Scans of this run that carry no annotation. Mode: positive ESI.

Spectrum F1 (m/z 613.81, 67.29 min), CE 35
608.8652 300
596.3492 771
595.4001 774
589.9312 414
575.0813 258
570.8532 308
567.2696 331
551.7335 214
548.8558 285
522.1650 308
490.2178 216
457.2357 296
443.3110 999
442.2111 749
434.2713 434
433.2035 452
361.3383 528
181.1147 793

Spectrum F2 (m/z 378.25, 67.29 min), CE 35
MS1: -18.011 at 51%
369.2976 253
361.1362 669
360.3360 999
343.3949 130
342.7402 378
334.2071 460
332.1567 170
318.3007 258
315.1396 155
300.0066 261
289.0821 336
288.2087 661
265.0415 176
258.2741 149
220.9618 132
183.0239 138
136.9819 208
132.9843 141

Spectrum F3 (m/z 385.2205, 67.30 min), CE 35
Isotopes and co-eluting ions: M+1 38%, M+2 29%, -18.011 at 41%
367.2851 999
366.6732 457
349.1357 241
343.8996 40
339.3292 75
327.0277 42
325.1262 460
304.1782 98
299.1232 41
296.9836 107
295.0379 448
281.2675 52
277.1126 176
259.0829 103
255.1405 92
241.0949 45
223.1713 126
213.0053 60

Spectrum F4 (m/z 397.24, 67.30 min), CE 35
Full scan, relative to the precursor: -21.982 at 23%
380.3902 54
379.2745 999
361.2382 47
309.2245 44
269.2437 47
237.1069 44

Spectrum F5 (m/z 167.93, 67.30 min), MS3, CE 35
150.0317 885
149.2417 79
139.9298 85
137.9606 598
126.9261 207
125.9577 877
122.1974 204
110.0221 999
98.0342 141
82.1294 43

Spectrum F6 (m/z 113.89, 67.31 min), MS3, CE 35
95.9387 999

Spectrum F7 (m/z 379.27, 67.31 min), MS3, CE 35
362.3745 937
361.3421 908
343.5406 999
335.3746 428
333.1057 646
323.8448 856
321.2660 151
318.2193 379
307.1730 658

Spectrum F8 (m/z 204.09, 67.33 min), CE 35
186.0276 379
167.9439 999
155.9827 171
150.0630 108
143.9621 171
137.9234 271
125.9184 261
113.9220 679
95.9323 144

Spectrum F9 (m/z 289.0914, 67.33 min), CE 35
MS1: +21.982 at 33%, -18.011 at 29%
279.9890 88
271.0817 999
261.1896 55
253.1477 242
243.0469 73
241.0402 114
223.0335 100
213.0610 60
211.0350 90
208.1468 94
200.1095 60
199.0786 85
180.9883 101
168.9383 76
165.0506 56
160.9634 70
144.9579 116
126.9766 522

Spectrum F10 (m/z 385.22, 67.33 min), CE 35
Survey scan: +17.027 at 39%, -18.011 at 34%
367.0671 999
366.2041 44
349.1838 175
325.0355 221
321.3733 79
311.2471 77
297.1145 90
294.9919 342
283.1822 63
276.8171 231
197.1424 70

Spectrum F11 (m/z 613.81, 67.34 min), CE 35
604.3672 431
596.4866 281
595.6485 698
594.8859 234
577.2355 235
558.8801 184
535.6630 369
532.1888 219
507.2834 999
468.2067 161
415.4597 494
412.1623 190
367.9821 476
354.6862 293
339.2899 190
295.2492 216
269.3331 277
261.0223 220

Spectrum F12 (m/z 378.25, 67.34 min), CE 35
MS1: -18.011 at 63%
361.3354 650
360.1135 999
347.2716 180
342.9921 479
342.1256 106
289.0595 91
288.0574 315
283.2415 102
266.0419 95
219.1863 70
198.1432 130
161.0447 89
155.1998 79
147.0833 106
139.0540 148
133.0492 111
122.8802 73
120.9080 86

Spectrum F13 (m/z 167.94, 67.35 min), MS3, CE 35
150.0194 633
140.1773 136
138.0838 229
126.8562 87
126.0363 619
124.1485 41
122.0654 54
110.0112 999
109.0619 102
98.0981 123
79.6786 41

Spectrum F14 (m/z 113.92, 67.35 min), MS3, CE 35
95.9168 999

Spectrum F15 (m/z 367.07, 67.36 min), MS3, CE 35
349.1893 999
331.2267 801
321.6057 196
320.9996 431
302.8693 384
239.1498 162
224.9678 109
181.1150 48

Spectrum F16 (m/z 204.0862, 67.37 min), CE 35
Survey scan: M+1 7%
186.0733 294
167.9224 999
156.0486 208
149.9450 89
144.0151 144
137.9966 329
125.9937 214
113.9935 618
95.8961 177

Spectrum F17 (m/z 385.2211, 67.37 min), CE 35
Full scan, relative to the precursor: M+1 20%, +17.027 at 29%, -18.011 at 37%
376.3177 82
367.7274 91
367.0655 999
349.1243 98
325.1190 216
294.9236 178
277.1536 77
271.0115 41
253.2318 55

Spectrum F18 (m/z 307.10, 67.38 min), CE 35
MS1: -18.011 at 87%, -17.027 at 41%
298.2114 158
289.0978 999
277.1876 43
271.0992 430
263.2978 62
261.1217 94
249.1494 59
241.0316 67
235.1071 55
228.8989 175
217.1909 41
211.1514 57
207.0611 79
187.1838 65
180.8684 104
168.8766 41
145.0631 475

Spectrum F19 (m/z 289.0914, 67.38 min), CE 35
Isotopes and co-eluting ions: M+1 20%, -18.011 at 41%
279.8381 327
273.3094 114
271.1274 999
258.7072 131
252.9623 492
247.7965 95
247.0994 129
243.1504 265
240.8618 80
240.1620 51
234.9768 102
229.1912 54
207.0534 69
199.1444 169
194.9005 89
190.2042 269
186.8702 125
127.0365 712

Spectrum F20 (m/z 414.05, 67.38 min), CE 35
396.1607 524
395.2404 999
377.3355 148
353.3548 132
340.7325 85
339.0569 92
324.0898 642
311.2678 261
294.2982 258
282.2886 116
269.1425 159
262.2676 87
255.0595 135
234.9572 78
227.0483 80
216.0917 82
212.9741 69
184.0786 67

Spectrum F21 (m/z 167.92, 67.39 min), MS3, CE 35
150.0655 999
137.9906 154
125.9590 317
124.7569 45
124.1389 79
121.9172 183
109.8220 587
108.1831 68

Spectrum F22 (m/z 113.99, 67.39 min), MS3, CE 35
95.9692 999

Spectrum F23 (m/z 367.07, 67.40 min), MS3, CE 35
349.2513 999
337.0655 328
330.9903 290
325.1527 195
321.1890 336
303.1249 155
293.1447 53
287.2048 122
277.1559 104
265.1465 122
263.3132 51
257.1696 98
255.0748 69
243.3325 195
241.3257 90
213.0851 85
144.8570 90

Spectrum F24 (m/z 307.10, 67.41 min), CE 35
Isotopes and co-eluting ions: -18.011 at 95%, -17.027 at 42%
290.3099 51
289.0642 999
279.2025 43
276.9857 48
271.1546 404
262.9551 91
261.1209 68
254.9641 79
252.9776 133
249.0368 46
246.9450 51
242.9573 60
229.0948 140
219.1664 73
200.0667 62
145.0184 536

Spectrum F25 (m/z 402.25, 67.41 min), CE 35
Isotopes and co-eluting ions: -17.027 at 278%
386.9468 117
385.1494 999
384.3499 964
371.3001 182
367.0046 462
358.0814 112
342.0854 237
328.2315 151
322.7976 187
312.1614 126
304.9237 141
280.1489 213
275.9723 109
272.0451 414
230.8979 225
221.8012 246
209.1048 385
156.1453 112

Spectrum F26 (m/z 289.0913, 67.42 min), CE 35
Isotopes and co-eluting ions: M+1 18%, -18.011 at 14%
280.0136 306
270.9452 999
270.0855 76
253.1099 237
247.1169 43
242.9892 61
240.7243 187
224.8979 211
222.9951 92
187.0208 72
169.0609 98
144.9410 129
126.9596 299
123.0458 52
120.8324 59
108.8915 119
96.8679 81

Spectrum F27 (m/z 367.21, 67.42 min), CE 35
349.1721 999
339.2114 78
331.0901 242
321.8027 82
321.0658 384
313.1915 65
311.0895 258
297.2012 83
277.1777 154
257.1984 115
237.2173 58
222.8294 94
213.0665 49
204.0147 44
123.0980 44

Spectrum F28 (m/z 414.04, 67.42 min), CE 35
396.2988 590
395.3003 864
377.9053 56
354.1597 83
339.8759 95
335.9741 121
327.2215 97
325.2595 147
324.1387 999
313.2134 67
299.0597 73
297.0871 98
294.1589 134
270.1403 131
257.0335 56
255.9729 54
227.0159 89
163.2048 59

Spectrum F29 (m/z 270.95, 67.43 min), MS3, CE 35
243.0193 118
235.1951 334
224.9835 999
223.2266 162
197.0847 100
188.8758 229
171.2253 213
129.0178 217
126.8567 531

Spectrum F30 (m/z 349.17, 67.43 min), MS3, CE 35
331.2122 999
274.4011 802

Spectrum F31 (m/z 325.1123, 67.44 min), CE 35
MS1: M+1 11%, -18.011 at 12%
307.1098 214
288.8723 999
271.1085 298
269.1924 366
268.0342 214
258.7485 140
252.9464 60
228.9332 48
213.1025 62
145.1048 45

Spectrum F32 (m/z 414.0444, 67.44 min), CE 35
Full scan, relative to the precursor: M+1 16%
324.0046 999
301.2657 41
294.1324 106

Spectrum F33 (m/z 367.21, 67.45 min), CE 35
349.1286 999
337.3596 65
331.1962 332
321.1088 393
311.2448 180
303.1624 115
297.1920 97
279.2437 117
276.2391 95
275.1270 82
271.2398 106
242.8412 62
205.1203 77
204.1801 81
200.0922 41
194.9652 55

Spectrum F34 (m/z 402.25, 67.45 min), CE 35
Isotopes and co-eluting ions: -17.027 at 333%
384.9965 686
384.3907 999
371.2478 510
360.8355 224
225.0200 541

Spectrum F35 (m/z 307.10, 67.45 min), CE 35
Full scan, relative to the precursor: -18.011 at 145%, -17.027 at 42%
289.0654 999
279.0875 72
270.8700 321
260.8904 132
258.9322 59
247.2379 86
243.0695 78
236.8885 48
228.9107 58
181.0592 59
179.1081 51
148.0166 69
145.0605 141
126.9186 102

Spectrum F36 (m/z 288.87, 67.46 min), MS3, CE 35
261.0980 540
253.3694 284
243.1968 999
175.0628 473

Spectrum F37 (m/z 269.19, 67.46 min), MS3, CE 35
253.2929 70
213.0764 999
212.0467 117
184.1694 62

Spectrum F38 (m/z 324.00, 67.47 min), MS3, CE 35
305.9875 678
304.8968 45
288.0110 999
269.9330 342
257.6625 123
252.0383 53
246.7210 241
234.0296 698
227.9849 218
212.0345 81

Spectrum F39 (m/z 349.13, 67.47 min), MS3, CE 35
331.2059 999
321.2934 196
313.2509 139
308.1085 52
303.0387 251
289.1323 97
275.2337 45
273.0697 123
225.2043 44
204.0988 42
145.9226 74

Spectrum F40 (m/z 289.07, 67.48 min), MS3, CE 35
258.4615 165
250.8649 450
234.6810 999
151.1072 572

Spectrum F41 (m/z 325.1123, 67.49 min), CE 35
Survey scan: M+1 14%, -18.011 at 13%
315.9539 58
307.1682 301
288.8941 999
271.0913 167
269.1600 506
268.1384 941
258.9022 163
252.9895 68
246.8037 45
213.0489 47
212.0690 57
162.9323 130
144.9084 71

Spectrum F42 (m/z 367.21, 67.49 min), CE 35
349.2453 999
331.0867 347
321.2640 463
311.0488 227
303.1674 92
297.2842 119
293.0325 98
290.2962 51
285.0446 94
283.2581 55
276.9866 60
271.2087 89
257.0862 52
212.8584 71
204.1785 43

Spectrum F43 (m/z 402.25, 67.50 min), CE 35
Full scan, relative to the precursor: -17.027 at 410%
384.9302 999
384.2514 243
371.3097 125
366.7800 76
365.8529 201
361.9937 169
356.3469 121
326.0347 211
312.1125 251
273.2181 63
239.1224 100

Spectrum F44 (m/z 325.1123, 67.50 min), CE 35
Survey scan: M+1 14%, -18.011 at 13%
308.3207 827
296.2263 292
289.8525 999
272.0449 522
270.0329 941
269.1619 870
259.9273 616
242.0715 219

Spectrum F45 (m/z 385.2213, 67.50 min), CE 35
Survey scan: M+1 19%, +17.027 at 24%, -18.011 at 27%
369.1385 58
368.1582 999
358.3330 111
353.0302 109
337.9995 58
337.3572 125
335.1661 214
323.2158 140
295.9802 63
264.0050 137
250.0432 44
225.0080 80
213.1420 40
117.8702 42

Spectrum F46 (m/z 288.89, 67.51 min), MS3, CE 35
271.1032 821
261.2567 570
252.9026 209
243.3546 278
240.8543 316
235.1815 787
228.9971 999
228.1351 354
210.0712 734
177.0229 180
163.0653 432
126.8127 178
116.8411 908

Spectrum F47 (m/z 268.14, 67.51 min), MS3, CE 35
252.0454 53
212.1017 999
61.7917 56

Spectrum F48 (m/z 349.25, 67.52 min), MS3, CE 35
331.1927 999
321.3815 272
313.3125 244
303.2052 366
279.2165 100
195.3173 51

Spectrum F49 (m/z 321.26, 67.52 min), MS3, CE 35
302.9067 999
285.4913 320
274.6947 304

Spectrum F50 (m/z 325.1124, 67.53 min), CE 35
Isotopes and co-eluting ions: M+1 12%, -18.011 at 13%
307.1014 241
288.8325 718
271.1288 159
269.1804 506
268.1029 999
258.7520 104
162.8154 72
144.9289 47

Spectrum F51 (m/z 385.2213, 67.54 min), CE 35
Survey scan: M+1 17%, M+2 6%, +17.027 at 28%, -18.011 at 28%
369.1205 176
367.9452 999
350.3453 120
345.1387 59
341.2402 58
340.2357 135
337.2725 66
326.3783 56
295.9612 347
274.3353 51
273.1296 51
238.2351 59
223.1738 47
197.8445 45

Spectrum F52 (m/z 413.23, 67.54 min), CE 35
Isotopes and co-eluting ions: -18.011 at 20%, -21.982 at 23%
395.4286 999
394.6832 54
353.4263 214
341.2657 128
326.9304 179
316.8000 63
311.1661 180
301.2598 51
287.0821 137
264.8782 190
241.0434 49
235.0727 90
195.0928 42
150.0438 46

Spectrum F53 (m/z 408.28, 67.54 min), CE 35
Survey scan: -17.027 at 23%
391.2085 639
390.2484 999
381.1160 225
373.0702 225
367.4525 56
364.1795 235
355.1800 124
354.1866 57
345.0070 74
341.4237 55
324.1966 109
317.7783 79
315.3167 69
265.1329 73
259.2155 86
235.2769 134
227.0868 69
210.7913 66

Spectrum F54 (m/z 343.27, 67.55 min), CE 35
325.2843 999
240.2666 144

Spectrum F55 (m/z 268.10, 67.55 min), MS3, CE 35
252.0892 152
213.4119 143
212.1423 999
183.8643 82

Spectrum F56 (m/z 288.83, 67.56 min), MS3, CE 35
271.0760 999
253.2294 306
229.0404 365
219.2263 282
213.2311 399
126.8277 227

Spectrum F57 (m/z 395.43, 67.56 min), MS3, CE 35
377.2664 999
370.8105 42
337.2387 42
325.1994 169
245.1378 89

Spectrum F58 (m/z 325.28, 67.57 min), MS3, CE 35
307.3549 999
289.2817 86
279.4937 62
277.2167 69
247.2864 246
243.0909 43
219.3857 78
207.3898 69
202.8808 49
185.0166 66
163.0541 46
157.0326 51
130.9293 147
123.1923 96
118.9158 50

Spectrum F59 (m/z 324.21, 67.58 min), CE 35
268.2401 999

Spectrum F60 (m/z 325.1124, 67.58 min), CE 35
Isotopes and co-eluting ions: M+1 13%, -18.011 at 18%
308.2873 415
305.3076 113
289.7803 999
279.9330 57
272.2151 138
269.3300 902
253.9166 118
236.1617 52
219.2743 107

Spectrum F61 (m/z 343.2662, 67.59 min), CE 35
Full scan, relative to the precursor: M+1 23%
325.2966 999
307.2440 88
253.2916 43

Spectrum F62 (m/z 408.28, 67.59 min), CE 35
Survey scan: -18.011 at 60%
392.9669 535
392.2601 387
391.3737 999
390.1451 576
387.7645 158
366.9569 91
363.2086 115
348.9944 107
347.1359 173
345.2550 298
343.0436 74
293.9132 248
291.2228 404
214.0590 140
149.0259 107

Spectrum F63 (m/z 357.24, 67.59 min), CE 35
339.2784 999
321.2206 177
293.1198 45
267.0289 54

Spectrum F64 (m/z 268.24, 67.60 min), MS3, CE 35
212.1489 999

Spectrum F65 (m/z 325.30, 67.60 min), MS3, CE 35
307.2746 999
305.0853 509
247.3058 257
225.1299 129
217.3001 92
211.2883 532
197.1018 500
187.3006 285
172.1838 211
158.9303 92
144.7164 137
142.8756 239
137.1337 194
122.9418 74
120.8731 138

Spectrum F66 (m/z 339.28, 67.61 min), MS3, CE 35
321.3681 999
306.8032 69
303.1628 364
264.6635 42
250.9745 45
245.4441 41
215.1751 244
203.2598 88
201.1574 282
188.9477 42
183.3563 72
133.1752 202
131.0471 49

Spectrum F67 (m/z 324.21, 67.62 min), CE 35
268.2144 999

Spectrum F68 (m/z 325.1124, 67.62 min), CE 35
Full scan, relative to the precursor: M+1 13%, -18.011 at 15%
307.9626 381
306.3601 41
289.7508 417
280.7259 91
278.1901 70
272.0097 254
270.1495 251
269.1593 999
268.2618 164
253.9516 44
233.1904 72
231.9800 44
215.1036 44
145.9951 78

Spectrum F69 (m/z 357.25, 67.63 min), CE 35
339.3319 999
321.1644 174
269.1890 43

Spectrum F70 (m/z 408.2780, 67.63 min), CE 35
399.3192 325
391.4189 729
390.2888 999
362.4436 193
346.3521 344
318.3362 734

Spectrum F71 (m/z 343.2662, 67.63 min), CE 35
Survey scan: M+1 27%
325.2975 999
306.8955 86

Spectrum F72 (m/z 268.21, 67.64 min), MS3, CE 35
212.0615 999

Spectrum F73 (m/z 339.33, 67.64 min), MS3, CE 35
322.4214 51
321.2960 999
281.4556 106
245.3241 85
197.1648 54
189.0791 44
186.3403 50
175.0433 152
168.8700 88
163.2123 82
110.9266 67

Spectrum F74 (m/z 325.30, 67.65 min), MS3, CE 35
307.2972 649
291.2172 268
247.1949 570
245.2362 999
168.8694 234
156.8919 284
120.9851 585
111.1109 933

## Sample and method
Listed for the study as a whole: food metagenome, blank sample
Acquired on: LTQ-FT (Thermo Fisher Scientific)
This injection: food: Honey; organism: food metagenome
Title: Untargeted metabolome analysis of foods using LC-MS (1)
